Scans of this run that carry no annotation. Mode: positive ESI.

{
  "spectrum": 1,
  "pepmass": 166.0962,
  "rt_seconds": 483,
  "mz_values": [83.060,84.047,116.972,124.086,138.065,150.064,166.097],
  "intensity_values": [6,6,6,88,8,6,100]
}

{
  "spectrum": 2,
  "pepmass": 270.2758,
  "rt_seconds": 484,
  "mz_values": [111.045,172.088,200.065,225.240,228.235,228.966,230.135,248.228],
  "intensity_values": [80,83,67,87,100,67,63,60]
}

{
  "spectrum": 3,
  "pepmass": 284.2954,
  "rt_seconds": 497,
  "mz_values": [84.089,121.099,155.143,168.141,169.030,177.168,184.863,216.926,220.871,228.898,229.892,233.866,243.883,248.251,249.923,261.895,279.909,284.291],
  "intensity_values": [4,6,5,7,6,6,5,5,4,5,8,5,13,7,6,5,7,100]
}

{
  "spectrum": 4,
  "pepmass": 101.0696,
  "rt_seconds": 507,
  "mz_values": [98.005,101.070],
  "intensity_values": [10,100]
}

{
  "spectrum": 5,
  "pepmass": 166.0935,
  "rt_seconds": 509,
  "mz_values": [84.042,124.007,124.086,125.071,125.089,136.974],
  "intensity_values": [5,5,100,7,5,6]
}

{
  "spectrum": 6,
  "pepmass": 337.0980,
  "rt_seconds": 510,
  "mz_values": [95.085,97.102,111.113,141.067,151.979,157.016,165.021,170.967,200.890,215.022,227.070,239.129,254.128,281.142,300.809,317.288,319.243,332.844,335.226,335.284],
  "intensity_values": [56,98,47,60,58,60,49,79,44,42,56,60,47,84,47,40,70,51,100,81]
}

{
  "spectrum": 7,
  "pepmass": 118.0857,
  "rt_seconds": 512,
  "mz_values": [94.943,118.087],
  "intensity_values": [9,100]
}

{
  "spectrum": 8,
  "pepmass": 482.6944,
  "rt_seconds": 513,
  "mz_values": [80.947,87.044,113.065,117.098,166.057,203.051,212.165,213.170,218.920,316.843,317.194,326.281,342.770,411.033,446.717,464.445,465.353,465.450,480.303,480.389,480.516,481.157],
  "intensity_values": [81,34,39,38,48,37,100,42,37,80,45,49,48,35,36,98,40,58,67,52,35,40]
}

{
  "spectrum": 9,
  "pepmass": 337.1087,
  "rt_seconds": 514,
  "mz_values": [135.120,149.059,169.033,240.220,294.886,321.328,335.144,335.220,335.347,337.105],
  "intensity_values": [4,4,4,4,4,5,3,3,5,100]
}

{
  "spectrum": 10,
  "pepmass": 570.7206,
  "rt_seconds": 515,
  "mz_values": [117.089,145.104,152.008,162.912,175.132,183.171,184.889,186.124,197.973,209.131,215.144,233.181,233.814,342.767,352.803,387.237,538.366,545.361,563.391,566.484,568.561,570.723],
  "intensity_values": [18,7,9,9,14,8,12,7,7,10,11,13,10,10,11,7,12,13,15,8,21,100]
}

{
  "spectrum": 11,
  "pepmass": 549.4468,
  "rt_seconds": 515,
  "mz_values": [95.086,108.086,117.093,140.068,175.131,184.888,282.282,296.321,298.346,299.352,324.969,325.139,342.866,348.798,353.799,385.065,444.655,528.476,546.350,547.367,547.492,549.440],
  "intensity_values": [16,24,16,25,23,48,21,20,24,27,16,19,22,22,16,15,20,21,26,17,25,100]
}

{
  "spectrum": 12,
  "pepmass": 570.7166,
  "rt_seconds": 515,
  "mz_values": [101.115,123.042,157.114,175.132,190.905,193.769,203.140,232.095,266.960,273.186,342.772,358.751,360.247,382.777,482.976,505.387,531.952,545.365,550.580,562.722,568.562,570.719],
  "intensity_values": [3,4,3,6,5,4,4,4,3,12,5,3,3,3,3,3,3,3,3,4,10,100]
}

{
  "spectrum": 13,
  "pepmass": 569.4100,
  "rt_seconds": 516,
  "mz_values": [80.945,81.030,113.057,117.088,146.060,170.032,184.894,215.139,233.176,234.904,244.163,284.810,286.880,300.148,302.829,310.064,312.328,327.340,442.758,507.117,534.519,567.872],
  "intensity_values": [100,89,53,67,47,56,47,53,47,51,60,93,56,75,47,58,53,82,49,62,49,69]
}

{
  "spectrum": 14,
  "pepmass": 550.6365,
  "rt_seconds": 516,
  "mz_values": [87.045,100.082,115.005,117.093,175.134,190.898,216.920,233.177,282.280,284.813,285.819,298.349,299.350,300.357,311.269,341.302,346.794,382.953,530.347,548.080,548.379,550.630],
  "intensity_values": [2,2,2,4,6,3,4,6,4,2,2,16,4,5,3,2,2,3,4,3,4,100]
}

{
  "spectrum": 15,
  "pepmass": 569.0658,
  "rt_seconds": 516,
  "mz_values": [117.091,175.139,186.121,200.950,253.139,264.204,281.263,284.814,288.298,306.129,310.313,311.312,352.794,364.886,384.748,389.243,398.197,429.271,431.195,522.807,550.547,566.563],
  "intensity_values": [55,51,49,43,32,42,40,100,32,49,61,44,49,39,36,36,39,39,43,43,34,69]
}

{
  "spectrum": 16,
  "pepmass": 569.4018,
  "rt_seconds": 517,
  "mz_values": [117.092,184.893,186.119,187.126,205.109,215.118,228.818,233.181,247.847,248.179,283.294,300.289,312.328,313.196,326.994,336.930,372.278,524.079,552.540,562.235,566.576],
  "intensity_values": [57,72,72,44,44,41,79,62,82,63,50,100,57,62,47,41,47,63,57,44,78]
}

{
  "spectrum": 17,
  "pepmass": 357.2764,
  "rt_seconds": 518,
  "mz_values": [79.052,80.946,81.071,115.064,119.082,161.106,171.115,182.127,187.147,190.901,194.125,195.144,215.181,229.199,247.167,247.742,252.885,275.199,289.987,340.348,355.282,357.278],
  "intensity_values": [8,7,10,8,8,9,8,11,9,25,9,11,15,9,9,8,11,13,8,8,20,100]
}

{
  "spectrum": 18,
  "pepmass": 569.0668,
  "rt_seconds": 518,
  "mz_values": [81.029,162.908,175.129,186.128,202.169,248.170,282.277,312.317,314.211,352.803,357.344,424.724,518.093,552.548,554.792,562.377,564.392,566.556,567.448],
  "intensity_values": [38,59,59,100,43,94,51,39,65,100,51,44,41,43,43,38,51,39,74]
}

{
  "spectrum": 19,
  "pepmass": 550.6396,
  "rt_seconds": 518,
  "mz_values": [80.948,119.088,152.014,165.100,184.893,194.189,211.057,216.923,218.920,226.957,250.255,298.349,314.965,327.205,328.852,345.232,421.749,451.524,529.482,530.001,547.373,548.432],
  "intensity_values": [20,21,17,19,37,15,20,32,12,13,18,100,15,15,25,13,18,12,13,12,18,13]
}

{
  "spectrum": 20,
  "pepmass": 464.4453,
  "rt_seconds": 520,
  "mz_values": [80.948,90.980,107.086,123.114,135.970,158.962,170.189,184.889,208.935,224.244,236.240,239.156,251.964,252.268,254.200,264.270,265.216,265.272,266.273,282.279,347.831,464.450],
  "intensity_values": [4,7,4,4,4,10,5,8,4,5,15,4,6,10,4,100,4,15,4,18,6,75]
}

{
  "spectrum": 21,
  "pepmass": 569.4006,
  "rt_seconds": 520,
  "mz_values": [81.030,157.100,186.124,200.963,265.270,267.176,283.286,299.289,302.712,313.198,317.873,352.802,371.239,438.307,447.303,504.445,525.363,536.913,566.552,566.619,567.377,567.563],
  "intensity_values": [78,24,65,27,23,23,29,31,23,25,23,45,24,30,29,100,24,25,54,24,23,23]
}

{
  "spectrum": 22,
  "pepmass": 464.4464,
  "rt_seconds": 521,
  "mz_values": [152.082,157.012,158.966,162.916,184.889,226.948,233.034,239.828,264.269,265.268,282.279,282.925,284.812,333.904,345.238,352.797,420.776,434.443,446.428,450.414,462.362,464.442],
  "intensity_values": [9,8,14,12,33,12,9,10,100,13,33,9,9,8,11,21,8,10,10,8,8,68]
}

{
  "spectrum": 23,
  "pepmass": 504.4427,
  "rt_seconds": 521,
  "mz_values": [90.980,101.070,107.968,126.102,168.040,184.882,207.109,242.847,255.264,280.263,316.963,326.833,334.968,347.834,358.829,365.122,445.356,460.248,465.018,495.297,497.911,504.442],
  "intensity_values": [5,7,7,6,8,5,5,5,11,6,5,5,5,8,7,5,4,4,5,5,4,100]
}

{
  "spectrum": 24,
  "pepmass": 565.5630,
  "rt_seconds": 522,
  "mz_values": [81.033,157.103,169.033,232.059,247.823,248.164,264.264,273.188,281.296,282.281,283.289,284.811,309.321,310.312,350.722,352.799,389.247,441.312,447.306,562.341,563.379,565.564],
  "intensity_values": [10,14,10,10,15,11,49,18,24,100,23,18,17,94,10,12,14,14,12,14,21,58]
}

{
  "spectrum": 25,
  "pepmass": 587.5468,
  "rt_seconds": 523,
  "mz_values": [80.949,81.029,97.020,99.081,117.089,137.094,162.903,181.081,185.129,238.995,286.797,304.083,343.116,367.022,416.779,440.735,492.755,543.967,545.493,584.402,585.507,587.555],
  "intensity_values": [10,8,9,9,7,7,7,11,8,8,11,11,10,9,13,9,11,8,8,7,11,100]
}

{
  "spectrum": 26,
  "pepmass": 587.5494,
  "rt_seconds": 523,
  "mz_values": [80.947,98.986,117.095,153.125,184.076,233.169,247.886,251.893,267.849,286.785,286.852,324.810,420.112,429.279,449.178,525.496,584.391,584.448,585.467,585.568,586.039,587.547],
  "intensity_values": [5,4,5,6,4,6,4,4,4,4,4,4,4,4,4,4,4,7,4,5,6,100]
}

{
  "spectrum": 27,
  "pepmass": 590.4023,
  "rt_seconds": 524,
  "mz_values": [81.029,115.078,139.073,184.893,186.127,215.101,215.146,228.812,236.241,267.175,305.878,320.861,343.167,409.270,438.304,456.838,546.648,580.973,583.398,587.549,588.551,590.402],
  "intensity_values": [9,10,5,8,6,5,7,5,5,5,7,9,6,7,5,5,5,5,5,100,59,86]
}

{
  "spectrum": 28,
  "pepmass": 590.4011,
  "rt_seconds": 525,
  "mz_values": [81.030,117.092,175.132,215.146,233.169,244.163,273.185,284.808,291.198,302.211,302.821,310.310,352.887,447.289,503.331,553.341,562.979,585.496,587.550,588.375,588.551,590.402],
  "intensity_values": [3,7,5,4,2,7,3,4,3,4,2,4,4,3,2,3,3,2,72,6,53,100]
}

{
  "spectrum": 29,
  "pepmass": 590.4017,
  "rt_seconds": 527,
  "mz_values": [81.031,117.090,157.103,184.884,186.126,190.893,215.145,233.176,244.169,247.827,264.274,271.153,284.811,352.802,360.772,371.241,511.452,576.561,587.551,588.140,588.552,590.403],
  "intensity_values": [6,8,2,2,3,2,2,3,3,5,3,2,2,2,2,3,2,2,67,2,27,100]
}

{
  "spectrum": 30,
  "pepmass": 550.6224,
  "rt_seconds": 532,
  "mz_values": [80.946,140.054,184.884,190.897,213.163,214.994,216.933,226.963,244.212,252.872,256.965,287.822,298.347,299.361,324.815,342.778,362.814,494.508,511.504,536.940,548.486,550.630],
  "intensity_values": [1,2,2,1,1,1,1,2,1,3,1,1,7,2,1,2,2,1,1,2,1,100]
}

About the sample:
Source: Homo sapiens
MS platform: impact
Extract: ethanol-water (9:1)
Clinical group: healthy
Method: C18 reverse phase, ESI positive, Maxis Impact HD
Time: day 24
Material: feces
Title: Malawi Legume Study
